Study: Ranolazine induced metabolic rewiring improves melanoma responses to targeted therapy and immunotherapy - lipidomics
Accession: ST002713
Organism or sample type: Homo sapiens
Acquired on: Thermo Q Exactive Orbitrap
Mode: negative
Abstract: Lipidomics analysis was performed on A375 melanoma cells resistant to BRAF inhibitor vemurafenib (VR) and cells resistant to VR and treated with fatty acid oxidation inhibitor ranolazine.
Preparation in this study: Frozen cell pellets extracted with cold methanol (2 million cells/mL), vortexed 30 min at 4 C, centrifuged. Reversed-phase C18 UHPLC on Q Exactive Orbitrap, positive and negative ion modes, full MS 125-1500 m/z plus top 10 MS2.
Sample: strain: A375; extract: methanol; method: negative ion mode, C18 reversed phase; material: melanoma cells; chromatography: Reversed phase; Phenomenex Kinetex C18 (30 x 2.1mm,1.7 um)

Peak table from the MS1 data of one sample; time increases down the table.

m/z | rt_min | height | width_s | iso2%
196.097 | 0.15 | 6.6e3 | 5 | -
282.244 | 0.15 | 4.7e3 | 2 | -
289.130 | 0.15 | 7.8e3 | 7 | -
175.062 | 0.15 | 6.4e3 | 2 | -
159.884 | 0.15 | 5.3e3 | 2 | -
163.062 | 0.17 | 6.5e3 | 3 | -
322.968 | 0.33 | 1.7e5 | 5 | -
272.882 | 0.35 | 1.3e5 | 5 | -
417.322 | 0.38 | 1.1e5 | 35 | -
194.946 | 0.39 | 5.6e4 | 10 | -
337.236 | 0.39 | 5.5e4 | 10 | -
220.899 | 0.39 | 4.6e4 | 4 | -
394.846 | 0.39 | 3.8e4 | 4 | -
398.982 | 0.40 | 4.2e4 | 10 | -
399.980 | 0.40 | 4.1e4 | 9 | -
480.985 | 0.41 | 5.0e4 | 3 | -
141.190 | 0.41 | 3.3e4 | 4 | -
227.101 | 0.42 | 2.3e4 | 5 | -
299.006 | 0.43 | 5.5e4 | 15 | -
259.023 | 0.43 | 2.2e4 | 7 | -
242.176 | 0.44 | 2.5e4 | 6 | -
194.955 | 0.46 | 1.8e4 | 5 | -
298.943 | 0.47 | 2.4e4 | 4 | -
168.042 | 0.47 | 1.5e4 | 27 | -
325.079 | 0.47 | 1.1e4 | 13 | -
307.080 | 0.48 | 3.4e4 | 7 | -
128.034 | 0.48 | 2.1e4 | 63 | -
187.884 | 0.48 | 1.6e4 | 6 | -
141.010 | 0.49 | 9.8e4 | 7 | -
160.934 | 0.49 | 3.4e4 | 7 | -
158.938 | 0.49 | 1.0e5 | 11 | -
135.894 | 0.49 | 7.7e4 | 2 | -
211.929 | 0.49 | 6.8e4 | 9 | -
194.905 | 0.49 | 6.4e4 | 4 | -
192.958 | 0.49 | 5.1e4 | 9 | -
606.075 | 0.49 | 4.1e4 | 7 | -
180.859 | 0.49 | 2.7e4 | 3 | -
468.700 | 0.49 | 2.4e4 | 2 | -
182.950 | 0.49 | 2.4e4 | 3 | -
565.048 | 0.49 | 2.3e4 | 5 | -
180.066 | 0.49 | 2.3e4 | 6 | -
163.839 | 0.49 | 2.2e4 | 2 | -
470.698 | 0.49 | 2.1e4 | 2 | -
165.836 | 0.49 | 2.1e4 | 2 | -
213.926 | 0.49 | 2.0e4 | 6 | -
332.798 | 0.49 | 1.9e4 | 2 | -
178.858 | 0.49 | 1.9e4 | 2 | -
218.103 | 0.49 | 1.8e4 | 5 | -
211.001 | 0.49 | 1.8e4 | 5 | -
174.860 | 0.49 | 1.6e4 | 2 | -
628.057 | 0.49 | 1.6e4 | 2 | -
186.886 | 0.49 | 1.4e4 | 3 | -
365.267 | 0.49 | 1.4e4 | 6 | -
356.965 | 0.49 | 1.4e4 | 4 | -
127.995 | 0.49 | 1.4e4 | 5 | -
274.962 | 0.49 | 1.3e4 | 3 | -
261.979 | 0.49 | 1.1e4 | 3 | -
210.931 | 0.50 | 4.9e4 | 9 | -
316.979 | 0.50 | 4.2e4 | 19 | -
242.080 | 0.50 | 1.9e4 | 13 | -
159.938 | 0.50 | 1.8e4 | 6 | -
662.101 | 0.50 | 1.5e4 | 3 | -
365.032 | 0.50 | 1.5e4 | 6 | -
141.191 | 0.50 | 1.4e4 | 2 | -
211.059 | 0.50 | 1.2e4 | 5 | -
141.010 | 0.51 | 6.9e4 | 3 | -
276.941 | 0.52 | 1.7e4 | 30 | -
168.002 | 0.53 | 1.4e5 | 7 | -
189.039 | 0.53 | 3.7e4 | 3 | -
393.111 | 0.53 | 1.1e4 | 3 | -
293.176 | 0.54 | 8.3e3 | 9 | -
191.082 | 0.54 | 7.6e3 | 7 | -
158.988 | 0.54 | 7.5e3 | 5 | -
203.904 | 0.54 | 7.3e3 | 5 | -
239.092 | 0.54 | 7.0e3 | 7 | -
295.912 | 0.56 | 9.1e3 | 6 | -
632.952 | 0.56 | 5.0e3 | 2 | -
299.187 | 0.57 | 8.0e3 | 8 | -
389.182 | 0.57 | 6.1e3 | 4 | -
287.114 | 0.57 | 7.8e3 | 3 | -
228.124 | 0.57 | 7.5e3 | 6 | -
283.248 | 0.57 | 6.1e3 | 8 | -
251.129 | 0.57 | 5.8e3 | 3 | -
141.066 | 0.58 | 1.0e4 | 5 | -
177.103 | 0.58 | 8.3e3 | 5 | -
191.093 | 0.58 | 8.0e3 | 8 | -
221.067 | 0.58 | 6.6e3 | 4 | -
239.140 | 0.58 | 6.1e3 | 4 | -
224.028 | 0.59 | 7.0e3 | 3 | -
139.050 | 0.59 | 6.8e3 | 8 | -
506.902 | 0.59 | 6.6e3 | 7 | -
415.307 | 0.59 | 6.0e3 | 4 | -
166.050 | 0.59 | 5.6e3 | 3 | -
431.229 | 0.59 | 5.2e3 | 4 | -
255.247 | 0.59 | 1.3e4 | 5 | -
189.030 | 0.59 | 6.3e3 | 5 | -
128.070 | 0.59 | 5.6e3 | 4 | -
148.076 | 0.60 | 9.8e3 | 11 | -
218.999 | 0.60 | 7.2e3 | 7 | -
405.286 | 0.60 | 7.2e3 | 5 | -
191.019 | 0.60 | 6.9e3 | 8 | -
177.066 | 0.60 | 6.3e3 | 3 | -
174.113 | 0.60 | 5.9e3 | 3 | -
129.975 | 0.60 | 5.3e3 | 2 | -
333.156 | 0.60 | 4.8e3 | 2 | -
169.061 | 0.60 | 8.1e3 | 7 | -
174.001 | 0.60 | 6.8e3 | 6 | -
331.177 | 0.60 | 6.4e3 | 6 | -
247.120 | 0.60 | 5.5e3 | 3 | -
255.222 | 0.62 | 1.3e4 | 9 | -
209.093 | 0.62 | 7.8e3 | 4 | -
179.101 | 0.62 | 5.1e3 | 2 | -
210.113 | 0.62 | 5.4e3 | 4 | -
229.181 | 0.63 | 8.6e3 | 7 | -
283.167 | 0.64 | 9.7e3 | 8 | -
255.160 | 0.64 | 7.6e3 | 8 | -
228.160 | 0.64 | 7.3e3 | 8 | -
179.093 | 0.64 | 6.0e3 | 6 | -
174.860 | 0.64 | 5.9e3 | 4 | -
257.213 | 0.64 | 6.4e3 | 3 | -
301.906 | 0.65 | 6.8e3 | 2 | -
134.894 | 0.66 | 1.1e5 | 4 | -
505.988 | 0.66 | 1.4e4 | 19 | -
198.905 | 0.66 | 1.1e4 | 31 | -
311.296 | 0.66 | 1.0e4 | 12 | -
182.921 | 0.66 | 9.6e3 | 16 | -
157.061 | 0.66 | 8.0e3 | 4 | -
171.077 | 0.66 | 7.8e3 | 9 | -
144.066 | 0.67 | 2.3e4 | 48 | -
179.071 | 0.67 | 1.7e4 | 120 | -
211.145 | 0.67 | 1.4e4 | 17 | -
195.139 | 0.67 | 1.2e4 | 11 | -
232.061 | 0.67 | 1.1e4 | 10 | -
224.028 | 0.67 | 1.0e4 | 5 | -
136.076 | 0.67 | 9.5e3 | 10 | -
161.035 | 0.67 | 9.0e3 | 12 | -
261.135 | 0.67 | 9.0e3 | 11 | -
212.129 | 0.67 | 8.9e3 | 11 | -
175.962 | 0.67 | 8.0e3 | 5 | -
343.176 | 0.67 | 7.0e3 | 3 | -
318.877 | 0.68 | 1.4e4 | 18 | -
269.103 | 0.68 | 1.2e4 | 12 | -
347.040 | 0.68 | 1.1e4 | 33 | -
188.129 | 0.68 | 8.6e3 | 7 | -
212.910 | 0.69 | 2.9e4 | 33 | -
145.049 | 0.69 | 2.4e4 | 17 | -
354.062 | 0.69 | 2.3e4 | 39 | -
168.066 | 0.69 | 1.3e4 | 26 | -
234.125 | 0.69 | 1.3e4 | 27 | -
197.129 | 0.69 | 1.2e4 | 26 | -
183.004 | 0.69 | 1.0e4 | 13 | -
345.156 | 0.69 | 1.0e4 | 11 | -
253.181 | 0.69 | 9.3e3 | 12 | -
204.940 | 0.69 | 6.2e3 | 7 | -
491.193 | 0.69 | 4.6e4 | 11 | -
456.116 | 0.69 | 3.2e4 | 11 | -
417.245 | 0.69 | 2.9e4 | 3 | -
441.167 | 0.69 | 1.8e4 | 12 | -
358.870 | 0.69 | 1.4e4 | 19 | -
186.113 | 0.69 | 1.1e4 | 10 | -
191.082 | 0.69 | 1.1e4 | 4 | -
314.198 | 0.69 | 9.8e3 | 5 | -
161.071 | 0.69 | 9.7e3 | 13 | -
221.067 | 0.69 | 8.8e3 | 5 | -
194.937 | 0.69 | 6.7e3 | 8 | -
417.063 | 0.70 | 2.3e4 | 3 | -
138.055 | 0.70 | 2.0e4 | 33 | -
158.089 | 0.70 | 1.6e4 | 109 | -
236.948 | 0.70 | 1.4e4 | 27 | -
141.010 | 0.70 | 1.3e4 | 8 | -
316.213 | 0.70 | 1.2e4 | 22 | -
373.130 | 0.70 | 1.0e4 | 5 | -
283.273 | 0.70 | 9.7e3 | 4 | -
199.108 | 0.70 | 8.6e3 | 9 | -
228.160 | 0.70 | 7.4e3 | 3 | -
235.978 | 0.71 | 5.4e4 | 72 | -
160.892 | 0.71 | 3.6e4 | 34 | -
198.113 | 0.71 | 1.2e4 | 16 | -
343.213 | 0.71 | 1.1e4 | 12 | -
328.985 | 0.71 | 1.1e4 | 16 | -
357.192 | 0.71 | 1.0e4 | 8 | -
167.107 | 0.71 | 9.8e3 | 14 | -
331.176 | 0.71 | 9.7e3 | 5 | -
165.055 | 0.71 | 9.5e3 | 16 | -
283.119 | 0.71 | 9.2e3 | 4 | -
403.272 | 0.71 | 8.3e3 | 2 | -
287.994 | 0.71 | 6.5e3 | 3 | -
161.893 | 0.71 | 2.0e4 | 31 | -
246.981 | 0.71 | 1.3e4 | 20 | -
269.176 | 0.71 | 1.1e4 | 10 | -
180.102 | 0.71 | 1.1e4 | 8 | -
282.245 | 0.71 | 8.3e3 | 6 | -
138.066 | 0.71 | 6.6e3 | 6 | -
417.217 | 0.72 | 2.1e4 | 7 | -
204.904 | 0.72 | 1.7e4 | 31 | -
304.940 | 0.72 | 1.0e4 | 7 | -
154.098 | 0.72 | 1.0e4 | 11 | -
178.884 | 0.72 | 8.9e3 | 7 | -
418.205 | 0.72 | 8.9e3 | 3 | -
459.061 | 0.72 | 8.9e3 | 4 | -
